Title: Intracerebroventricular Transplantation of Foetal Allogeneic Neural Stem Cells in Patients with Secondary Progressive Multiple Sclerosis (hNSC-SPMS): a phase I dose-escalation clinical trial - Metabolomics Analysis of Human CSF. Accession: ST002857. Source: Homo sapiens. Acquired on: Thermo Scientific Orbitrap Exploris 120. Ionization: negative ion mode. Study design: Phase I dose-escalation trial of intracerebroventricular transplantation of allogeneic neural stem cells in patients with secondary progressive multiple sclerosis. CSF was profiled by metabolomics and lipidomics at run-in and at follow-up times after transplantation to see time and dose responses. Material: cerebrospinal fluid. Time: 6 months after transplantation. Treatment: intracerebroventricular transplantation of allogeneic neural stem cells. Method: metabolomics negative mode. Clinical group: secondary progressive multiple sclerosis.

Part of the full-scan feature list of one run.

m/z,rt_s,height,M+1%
765.917,44,3.2e5,-
517.958,44,3.0e5,-
428.977,44,2.9e5,-
594.961,44,2.9e5,-
494.949,44,2.6e5,-
860.938,44,2.3e5,-
839.905,44,2.2e5,73
775.922,44,2.2e5,-
346.974,44,2.1e5,-
669.957,44,2.1e5,-
812.899,44,2.0e5,-
760.926,44,2.0e5,-
152.978,44,1.7e5,-
638.947,45,1.1e6,-
786.922,45,1.1e6,29
314.969,45,1.1e6,-
91.022,45,9.6e5,-
75.009,45,8.2e5,-
182.989,45,7.3e5,-
493.994,45,6.9e5,-
620.968,45,6.7e5,-
508.965,45,6.4e5,-
538.965,45,5.5e5,-
681.964,45,5.2e5,42
744.912,45,5.0e5,-
774.942,45,4.9e5,48
705.926,45,4.4e5,-
388.984,45,3.5e5,-
599.457,45,3.5e5,-
614.929,45,3.4e5,-
546.475,45,3.1e5,-
633.450,45,2.6e5,-
936.912,45,2.6e5,-
736.924,45,2.2e5,-
849.937,45,2.2e5,-
529.940,45,2.1e5,-
599.934,45,2.1e5,-
619.453,45,2.0e5,85
637.921,45,1.9e5,-
408.969,45,1.9e5,-
565.940,45,1.8e5,-
802.953,45,8.1e5,-
884.956,45,6.6e5,-
692.938,45,6.4e5,-
685.931,45,5.9e5,-
668.977,45,5.7e5,-
591.947,45,5.7e5,37
753.936,45,4.7e5,-
688.973,45,4.7e5,-
693.946,45,4.7e5,-
548.957,45,4.6e5,-
630.960,45,4.6e5,-
854.909,45,3.9e5,-
640.458,45,3.6e5,49
706.935,45,3.5e5,65
626.938,45,3.5e5,-
585.936,45,3.1e5,-
738.913,45,2.9e5,-
615.954,45,2.8e5,-
681.938,45,2.5e5,-
818.927,45,2.3e5,-
754.914,45,2.2e5,-
412.946,45,2.2e5,-
640.936,45,2.2e5,-
653.446,45,2.0e5,-
585.965,45,1.9e5,-
510.980,45,1.8e5,-
127.038,45,1.7e5,-
878.869,45,1.6e5,-
521.924,45,1.5e5,-
932.879,45,1.5e5,-
518.967,45,1.0e6,-
639.956,45,9.4e5,-
320.997,45,5.8e5,-
667.940,45,4.5e5,-
745.920,45,4.2e5,-
827.923,45,4.0e5,-
662.908,45,3.8e5,-
497.963,45,3.7e5,-
576.952,45,3.5e5,-
690.903,45,3.4e5,-
697.994,45,3.3e5,-
660.454,45,2.9e5,-
683.914,45,2.9e5,-
660.932,45,2.7e5,-
820.916,45,2.6e5,-
802.896,45,2.3e5,-
658.976,45,2.3e5,-
608.900,45,2.2e5,-
578.451,45,2.2e5,-
719.925,45,1.9e5,-
952.942,45,1.8e5,-
701.933,45,1.7e5,-
897.946,45,1.7e5,-
572.975,45,1.5e5,-
98.025,45,1.5e5,-
618.951,45,9.3e5,19
558.961,45,7.3e5,-
557.953,45,7.3e5,-
622.916,45,7.1e5,-
577.949,45,6.9e5,-
556.944,45,6.7e5,-
579.966,45,6.6e5,-
733.940,45,6.0e5,57
611.943,45,5.4e5,-
614.958,45,4.2e5,-
658.000,45,4.0e5,-
779.914,45,3.7e5,-
633.956,45,3.6e5,-
815.943,45,3.3e5,-
724.916,45,3.3e5,-
788.938,45,3.2e5,-
763.965,45,3.2e5,-
729.975,45,3.2e5,-
600.464,45,2.7e5,-
635.963,45,2.6e5,-
770.948,45,2.6e5,-
861.917,45,2.4e5,-
546.980,45,2.3e5,-
604.935,45,2.3e5,-
534.941,45,1.9e5,-
512.987,45,1.9e5,-
662.472,45,1.8e5,-
775.443,45,1.7e5,137
742.457,45,1.5e5,-
586.974,46,1.0e6,-
565.969,46,9.9e5,39
606.971,46,9.5e5,-
610.935,46,6.4e5,-
504.971,46,5.7e5,-
726.933,46,5.4e5,-
714.952,46,5.0e5,-
671.933,46,5.0e5,-
767.934,46,4.8e5,-
553.988,46,3.6e5,-
587.476,46,3.4e5,-
164.978,46,3.3e5,-
794.938,46,3.1e5,-
701.456,46,2.7e5,-
483.966,46,2.7e5,-
688.944,46,2.7e5,-
798.903,46,2.6e5,-
551.953,46,2.2e5,-
582.922,46,2.1e5,-
713.437,46,2.0e5,-
678.923,46,1.9e5,-
782.930,46,1.9e5,-
851.883,46,1.7e5,-
672.435,46,1.6e5,-
539.466,46,1.6e5,-
659.952,46,8.3e5,-
868.925,46,7.4e5,-
264.016,46,5.5e5,-
630.932,46,4.2e5,-
664.925,46,3.8e5,-
778.935,46,3.0e5,-
722.461,46,2.4e5,-
700.925,46,2.4e5,-
753.908,46,2.3e5,-
742.935,46,1.8e5,-
731.905,46,1.8e5,-
900.930,46,1.7e5,-
712.906,46,1.6e5,-
422.949,46,1.5e5,-
210.008,46,1.5e5,-
524.938,46,1.4e5,-
647.972,46,7.0e5,-
624.932,46,3.5e5,-
623.923,46,3.5e5,-
720.893,46,1.8e5,-
694.448,46,1.7e5,-
705.421,46,1.3e5,-
524.968,47,4.3e5,-
536.948,47,4.2e5,-
589.930,47,3.5e5,-
509.944,47,3.3e5,-
734.441,47,2.3e5,-
716.900,47,2.1e5,-
612.445,47,1.6e5,-
607.949,47,2.8e5,-
679.920,47,2.6e5,-
659.924,47,2.4e5,-
562.926,47,2.2e5,-
611.437,47,1.8e5,-
847.920,47,1.7e5,-
730.895,47,1.6e5,-
485.003,47,8.4e5,-
632.949,47,8.1e5,-
436.964,47,7.4e5,-
584.939,47,7.1e5,30
651.937,47,6.7e5,-
644.929,47,4.2e5,-
648.474,47,4.1e5,-
681.460,47,3.4e5,-
663.918,47,3.3e5,-
606.942,47,3.3e5,-
655.958,47,3.1e5,-
750.980,47,2.5e5,-
832.897,47,2.4e5,-
616.944,47,2.4e5,-
